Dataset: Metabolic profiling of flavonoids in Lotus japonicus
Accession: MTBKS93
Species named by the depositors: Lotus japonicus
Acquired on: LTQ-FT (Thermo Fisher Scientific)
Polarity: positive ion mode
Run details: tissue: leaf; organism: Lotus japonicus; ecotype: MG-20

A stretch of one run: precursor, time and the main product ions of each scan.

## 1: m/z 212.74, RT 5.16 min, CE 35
166.86/100
171.75/14

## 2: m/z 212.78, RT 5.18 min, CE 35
166.83/100
171.29/2
171.97/12

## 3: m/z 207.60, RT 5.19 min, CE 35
89.02/28
133.10/52
145.08/27
151.03/100
166.18/8
166.96/43
186.19/28
187.17/17
191.10/10
194.83/11

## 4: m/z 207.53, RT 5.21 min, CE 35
89.07/24
133.12/49
145.06/33
150.99/100
166.90/13
177.13/8
186.11/31
186.92/12
191.06/7
195.35/10

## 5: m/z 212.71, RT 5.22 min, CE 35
166.96/100
171.97/12

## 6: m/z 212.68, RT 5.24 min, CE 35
166.80/100
171.31/3
171.94/10

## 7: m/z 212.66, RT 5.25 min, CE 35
166.87/100
171.28/2
171.97/11
190.93/2

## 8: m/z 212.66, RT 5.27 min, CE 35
166.85/100
171.77/13

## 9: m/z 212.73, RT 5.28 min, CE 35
166.82/100
171.84/12

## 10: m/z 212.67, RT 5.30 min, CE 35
166.83/100
171.75/11

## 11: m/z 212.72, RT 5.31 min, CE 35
166.82/100
171.99/10

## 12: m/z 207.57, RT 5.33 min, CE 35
89.00/26
133.02/47
145.02/26
151.02/100
166.18/10
166.99/38
177.07/12
186.64/22
187.87/9
195.38/12

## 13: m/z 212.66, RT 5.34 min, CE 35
166.88/100
171.99/10
190.78/2

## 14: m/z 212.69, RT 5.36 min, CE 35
166.81/100
172.00/10

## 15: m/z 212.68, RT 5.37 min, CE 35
166.82/100
171.29/2
171.89/11

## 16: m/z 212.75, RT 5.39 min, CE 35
166.86/100
171.90/11

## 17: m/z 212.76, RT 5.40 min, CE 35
166.81/100
171.23/2
171.91/10

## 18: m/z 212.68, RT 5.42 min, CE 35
166.83/100
171.75/14

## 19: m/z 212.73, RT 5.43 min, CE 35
166.79/100
171.29/3
171.90/12

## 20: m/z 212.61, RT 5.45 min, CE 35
166.85/100
171.73/14

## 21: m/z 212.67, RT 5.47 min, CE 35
166.88/100
171.21/2
171.90/11

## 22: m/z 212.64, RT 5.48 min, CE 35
166.86/100
171.18/2
171.87/12
190.75/2

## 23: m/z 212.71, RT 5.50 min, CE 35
166.81/100
171.82/15

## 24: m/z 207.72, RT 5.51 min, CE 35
89.09/30
133.07/65
145.14/39
151.11/100
162.87/12
166.29/15
167.02/45
186.75/22
188.24/17
188.99/15

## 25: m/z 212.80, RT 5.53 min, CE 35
166.95/100
170.86/4
171.87/15

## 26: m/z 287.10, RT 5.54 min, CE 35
196.15/4
212.97/9
228.82/4
239.87/4
245.69/100
246.95/4
263.29/16
265.23/9
266.48/6
274.34/14

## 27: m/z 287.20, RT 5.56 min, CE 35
122.86/10
201.15/10
206.95/11
210.98/19
212.91/74
214.84/9
245.10/18
245.86/100
265.97/11
268.59/26

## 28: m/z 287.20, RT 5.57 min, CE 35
116.80/19
122.92/56
200.98/20
212.95/100
223.70/36
224.81/19
229.15/17
245.26/33
245.95/19
269.07/36

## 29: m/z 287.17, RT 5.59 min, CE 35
122.97/24
202.98/23
204.06/17
206.84/20
212.85/100
214.95/47
224.92/18
243.12/25
245.87/43
268.89/50

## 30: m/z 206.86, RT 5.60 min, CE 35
122.88/100

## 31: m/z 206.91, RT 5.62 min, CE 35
122.94/100

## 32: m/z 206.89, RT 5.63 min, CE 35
122.88/100

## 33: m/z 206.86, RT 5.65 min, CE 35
122.91/100

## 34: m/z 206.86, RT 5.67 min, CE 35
122.90/100

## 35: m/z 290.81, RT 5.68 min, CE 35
122.98/2
206.80/100
207.91/2

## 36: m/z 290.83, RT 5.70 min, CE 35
122.99/3
206.86/100
207.97/2

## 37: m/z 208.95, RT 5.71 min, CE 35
94.94/2
122.97/46
123.92/5
124.97/70
191.00/46
192.00/100
193.09/12

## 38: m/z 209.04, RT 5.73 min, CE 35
122.93/11
124.82/19
190.96/56
191.94/100
192.98/9

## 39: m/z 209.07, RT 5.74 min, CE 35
122.93/4
125.02/4
190.89/43
191.91/100
193.02/10

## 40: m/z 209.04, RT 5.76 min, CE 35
124.84/3
190.92/59
191.90/100
192.94/10

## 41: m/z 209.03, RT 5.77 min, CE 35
125.02/2
191.00/46
191.98/100
192.99/10

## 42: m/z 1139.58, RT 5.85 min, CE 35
1010.59/4
1011.64/3
1053.66/3
1081.59/100
1082.59/62
1083.68/23
1112.71/2
1121.63/41
1122.57/26
1123.67/10

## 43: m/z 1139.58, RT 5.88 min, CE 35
1010.51/4
1011.55/4
1053.57/2
1081.67/100
1082.62/66
1083.70/23
1111.62/3
1121.64/37
1122.61/22
1123.65/9

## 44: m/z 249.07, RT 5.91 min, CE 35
101.03/6
115.05/33
117.07/13
173.05/100
174.31/4
175.15/7
230.22/8
231.05/7
240.22/2

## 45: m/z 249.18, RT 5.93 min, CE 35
101.07/5
114.95/35
116.99/17
173.02/100
174.07/9
175.03/6
189.11/3
230.05/4
231.03/11
240.28/2

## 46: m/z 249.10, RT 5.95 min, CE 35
101.03/4
115.02/33
117.08/11
173.00/100
173.99/6
175.08/7
230.07/5
231.14/11
240.22/3

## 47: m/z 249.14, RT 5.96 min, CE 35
100.99/7
115.04/31
116.32/2
117.16/10
172.99/100
174.15/4
174.98/7
230.13/6
231.11/9
240.07/3

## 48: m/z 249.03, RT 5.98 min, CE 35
100.97/5
114.99/28
117.15/11
173.01/100
173.89/3
174.87/8
230.08/8
231.13/10

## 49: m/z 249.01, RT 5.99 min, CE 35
101.01/5
115.02/30
117.06/12
173.03/100
174.16/4
175.09/6
230.12/4
231.11/5

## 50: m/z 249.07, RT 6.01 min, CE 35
100.98/6
114.48/4
115.09/24
117.10/14
172.98/100
174.33/4
175.10/7
231.05/6

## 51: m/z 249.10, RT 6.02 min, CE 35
100.93/7
114.97/33
117.08/10
132.94/2
173.00/100
174.01/5
174.93/8
231.09/5

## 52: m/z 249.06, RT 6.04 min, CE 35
101.06/6
115.03/34
117.08/14
173.04/100
174.23/3
175.18/5
231.08/4

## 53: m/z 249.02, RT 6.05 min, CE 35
101.12/6
115.03/31
117.01/12
173.01/100
174.05/2
175.06/6
230.18/2
231.13/5

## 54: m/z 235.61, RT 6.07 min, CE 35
86.00/100
87.13/6
177.00/10
179.15/5
194.08/5
195.10/7
214.17/6
216.14/4
217.13/7
222.93/4

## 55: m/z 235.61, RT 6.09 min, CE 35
86.04/100
87.10/7
123.05/3
176.97/14
179.13/5
191.04/3
193.89/5
194.96/7
214.16/6
217.03/7

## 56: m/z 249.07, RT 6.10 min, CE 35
101.09/4
114.52/4
115.13/28
117.11/12
173.03/100
174.06/2
175.08/6
231.03/6

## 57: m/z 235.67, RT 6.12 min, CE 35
86.07/100
87.10/6
118.04/65
132.06/4
176.98/14
179.22/6
191.06/4
194.00/4
195.04/7
217.07/7

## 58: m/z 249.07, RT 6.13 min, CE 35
101.10/6
114.98/33
116.93/12
172.99/100
174.08/4
175.10/6
231.10/5

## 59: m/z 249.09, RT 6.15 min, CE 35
100.97/6
114.95/33
116.94/12
173.00/100
174.03/4
175.08/7
231.12/7

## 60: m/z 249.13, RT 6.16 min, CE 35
101.14/6
115.09/29
117.11/14
173.05/100
174.19/6
175.05/5
230.48/2
231.10/4
